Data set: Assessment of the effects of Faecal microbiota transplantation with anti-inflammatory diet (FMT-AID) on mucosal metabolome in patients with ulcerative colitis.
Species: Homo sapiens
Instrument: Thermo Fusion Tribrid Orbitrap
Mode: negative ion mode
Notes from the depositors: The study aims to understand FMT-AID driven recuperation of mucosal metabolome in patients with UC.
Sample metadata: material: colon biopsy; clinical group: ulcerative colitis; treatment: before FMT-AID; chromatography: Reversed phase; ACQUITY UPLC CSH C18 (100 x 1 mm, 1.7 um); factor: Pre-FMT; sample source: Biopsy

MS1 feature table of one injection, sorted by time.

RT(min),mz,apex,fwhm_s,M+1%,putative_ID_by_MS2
2.15,151.026,2.3e6,11,-,
2.15,174.956,5.5e5,21,-,
2.18,89.024,1.4e6,9,-,
2.18,117.019,1.1e6,11,4,
2.21,115.004,1.1e6,21,4,
2.21,247.094,1.4e5,16,11,C9H15N2O6-
2.21,182.991,1.2e5,27,-,
2.27,151.026,3.8e6,7,5,
2.27,219.014,1.3e5,18,6,
2.27,214.022,1.3e5,16,-,C5H4N5O5-
2.29,91.004,4.6e6,7,-,
2.41,89.024,1.4e6,7,-,
2.44,350.109,5.0e5,55,-,C13H20NO10-
2.44,248.054,2.1e5,27,11,C10H11NNaO5-
2.44,180.067,1.1e5,27,-,
2.47,105.019,1.7e5,122,4,C3H5O4-
2.50,130.051,3.8e5,12,6,C5H8NO3-
2.53,306.058,1.3e6,21,10,
2.56,289.068,4.2e6,16,11,
2.56,243.062,3.4e6,16,10,
2.56,279.039,6.8e5,20,10,
2.56,311.050,3.1e5,16,11,
2.56,341.030,1.3e5,16,10,
2.56,360.998,1.1e5,20,6,
2.59,302.045,5.8e5,21,11,
2.62,112.985,8.8e5,16,-,
2.71,91.003,5.1e6,20,-,
2.77,91.004,5.0e6,7,-,
2.80,96.960,5.9e5,122,-,HO4S-
2.89,207.931,3.1e5,60,3,
2.92,91.004,5.0e6,7,-,
2.97,91.003,5.3e6,12,-,
2.97,75.009,8.2e5,135,2,
2.97,103.040,3.9e5,14,4,C4H7O3-
3.06,112.985,9.4e5,25,-,
3.09,116.928,1.2e6,57,-,
3.12,91.004,5.3e6,7,-,
3.12,285.909,1.2e5,78,-,
3.18,112.985,9.4e5,18,-,
3.18,96.960,5.6e5,9,-,
3.21,89.024,1.5e6,11,-,C3H5O3-
3.21,207.931,3.3e5,57,-,
3.24,611.145,4.6e5,14,20,
3.33,404.179,1.2e5,16,14,C15H26N5O8-
3.36,338.989,2.2e5,264,-,C6H13O12P2-
3.36,239.903,1.1e5,78,-,
3.39,89.024,1.4e6,7,-,
3.42,116.928,1.2e6,27,-,
3.45,89.024,1.5e6,12,-,
3.45,112.985,9.4e5,34,-,
3.48,91.003,5.3e6,27,-,
3.48,342.044,1.5e5,41,-,C11H13NNaO10-
3.48,145.931,1.1e5,334,-,
3.48,146.966,1.1e5,71,-,
3.51,302.052,2.6e5,46,-,C11H12NO9-
3.54,320.062,8.9e5,43,13,C11H14NO10-
3.54,235.926,5.3e5,309,-,
3.57,91.004,5.4e6,9,-,
3.60,91.003,5.3e6,12,-,
3.71,116.928,1.1e6,9,-,
3.71,323.029,3.1e5,55,9,
3.74,89.024,1.5e6,30,-,
3.77,312.095,1.5e6,11,12,
3.77,302.066,2.7e5,12,12,
3.77,329.085,2.5e5,12,10,
3.77,134.047,1.0e5,14,-,
3.83,91.003,5.3e6,21,-,
3.83,362.051,1.5e5,41,-,
3.92,335.061,1.0e6,14,13,
3.92,411.996,1.8e5,12,11,
3.92,365.041,1.1e5,12,11,
3.92,403.049,1.0e5,28,16,
3.95,267.074,1.6e7,12,11,
3.95,282.085,1.8e6,12,11,Guanosine; C10H13N5O5 [M-H]-
3.95,535.154,1.2e6,9,20,C20H23N8O10-
3.95,131.035,1.0e6,5,8,C5H7O4-
3.95,330.069,5.8e5,11,11,
3.95,303.050,3.8e5,11,11,
3.95,550.165,2.6e5,7,22,
3.95,557.136,2.3e5,9,21,C20H22N8NaO10-
3.95,268.071,2.0e5,11,9,
3.95,397.032,1.7e5,16,13,
3.95,328.090,1.5e5,12,13,C11H14N5O7-
3.95,350.072,1.3e5,14,11,C11H13N5NaO7-
3.98,399.116,1.5e5,7,17,
4.01,131.035,1.4e6,7,5,C5H7O4-
4.01,346.056,1.0e5,25,12,C10H13N5O7P-
4.07,89.024,1.4e6,11,-,
4.10,91.003,5.3e6,11,-,
4.13,429.127,8.8e5,9,17,
4.19,160.935,3.5e5,174,-,
4.22,91.003,5.4e6,20,-,
4.22,344.040,2.4e5,41,10,
4.28,89.024,1.4e6,14,-,
4.28,365.136,3.6e5,7,15,
4.31,116.928,1.2e6,29,-,
4.31,112.985,1.0e6,14,-,
4.31,392.120,2.7e5,32,17,C15H22NO11-
4.31,117.056,1.9e5,14,-,
4.37,548.104,4.2e5,9,19,
4.37,223.072,2.7e5,9,11,C10H11N2O4-
4.40,164.072,3.8e5,9,10,
4.40,283.069,2.7e5,11,8,
4.40,232.059,2.5e5,11,11,C9H11NO2 [M-H+HCOONa]-
4.40,294.030,2.1e5,11,11,
4.40,308.994,1.5e5,11,10,
4.40,474.073,1.2e5,7,23,
4.43,274.093,1.6e5,7,-,C11H16NO7-
4.46,91.003,5.5e6,16,-,
4.46,587.126,5.4e5,9,19,
4.46,571.131,4.6e5,7,19,
4.46,190.018,1.2e5,23,-,C6H8NO4S-
4.49,253.083,5.5e5,9,12,C11H13N2O5-
4.52,405.036,1.2e5,7,-,
4.55,116.928,1.2e6,18,-,
4.55,112.985,1.1e6,20,-,
4.58,287.089,1.6e5,9,-,C11H15N2O7-
4.58,131.035,1.2e5,9,-,
4.61,651.098,1.5e5,44,21,
4.69,371.047,1.3e5,14,12,
4.69,201.124,1.2e5,12,10,C9H17N2O3-
4.72,281.078,5.4e6,12,13,C12H13N2O6-
4.72,303.060,7.4e5,12,12,C12H12N2NaO6-
4.72,379.995,1.4e5,12,-,
4.72,365.030,1.2e5,12,15,
4.72,279.062,1.1e5,32,14,C12H11N2O6-
4.78,91.003,5.5e6,18,-,
4.81,572.115,2.8e5,21,19,C19H23N7O12P-
4.84,112.985,1.1e6,11,-,
4.93,218.103,1.0e6,9,9,
4.99,89.024,1.3e6,9,-,
4.99,116.928,1.1e6,7,-,
5.02,91.003,5.6e6,9,-,
5.05,263.009,1.7e5,215,7,C5H13O8P2-
5.11,116.928,1.1e6,7,-,
5.17,89.024,1.3e6,18,-,
5.23,117.056,4.5e5,5,10,
5.29,382.101,2.2e5,11,15,S-N6-succinyladenosine; C14H17N5O8 [M-H]-
5.35,145.050,6.5e5,9,6,
5.37,91.003,5.6e6,11,-,
5.37,129.056,1.6e5,472,-,
5.40,271.070,3.8e5,7,14,C12H12N2NaO4-
5.40,203.083,3.7e5,7,11,
5.43,116.928,1.2e6,67,-,
5.46,277.065,1.9e5,12,14,
5.46,186.056,1.0e5,9,-,
5.52,240.994,1.2e5,7,-,
5.52,400.198,1.1e5,9,21,
5.55,91.004,5.7e6,12,-,
5.55,181.051,1.8e5,9,10,
5.61,392.120,2.3e5,73,17,C15H22NO11-
5.64,258.042,1.2e5,9,-,C8H13NNaO5S-
5.67,112.985,1.2e6,11,-,
5.79,190.051,1.2e5,11,10,
5.85,112.985,1.2e6,25,-,
5.91,416.215,2.5e5,9,16,C17H30N5O7-
5.91,681.285,1.6e5,9,32,
5.97,137.024,1.3e5,16,8,C7H5O3-
6.00,259.130,2.1e5,9,11,C11H19N2O5-
6.03,91.003,5.7e6,27,-,
6.09,91.004,5.6e6,9,-,
6.11,89.024,1.3e6,12,-,
6.14,174.956,1.2e6,327,3,
6.14,116.928,1.1e6,14,-,
6.17,91.003,5.6e6,12,-,
6.17,112.985,1.3e6,20,-,
6.26,146.966,2.0e5,146,-,
6.29,89.024,1.2e6,12,-,
6.29,221.947,2.1e5,282,-,
6.32,293.114,1.1e5,7,11,
6.35,210.041,2.0e5,55,10,C9H8NO5-
6.35,180.030,1.2e5,51,11,C8H6NO4-
6.38,91.004,5.6e6,23,-,
6.38,112.985,1.3e6,7,-,
6.38,180.973,1.3e5,333,-,
6.41,89.024,1.2e6,7,-,
6.47,89.024,1.1e6,7,-,
6.47,116.928,1.1e6,27,-,
6.50,224.057,1.5e5,51,-,C10H10NO5-
6.53,89.024,1.2e6,9,-,
6.53,121.029,2.9e5,382,9,
6.71,91.003,5.4e6,7,-,
6.71,194.046,5.3e6,44,10,C9H8NO4-
6.74,279.024,2.0e5,43,-,
6.77,91.004,5.3e6,9,-,
6.77,159.066,3.6e5,11,8,
6.77,262.033,3.1e5,44,-,
6.85,91.004,5.5e6,11,-,
6.85,259.130,6.9e5,9,11,
6.88,150.056,1.4e5,44,8,C8H8NO2-
6.88,434.131,1.1e5,55,-,C17H24NO12-
6.91,385.246,1.3e5,11,23,C18H33N4O5-
6.94,89.024,1.2e6,34,-,
6.94,116.928,9.6e5,11,-,
7.12,112.985,1.2e6,44,-,
7.12,165.019,3.4e5,44,8,
7.21,318.026,1.9e5,50,17,C14H8NO8-
7.24,91.003,5.5e6,16,-,
7.24,89.024,1.1e6,28,-,
7.24,131.071,6.5e5,9,8,
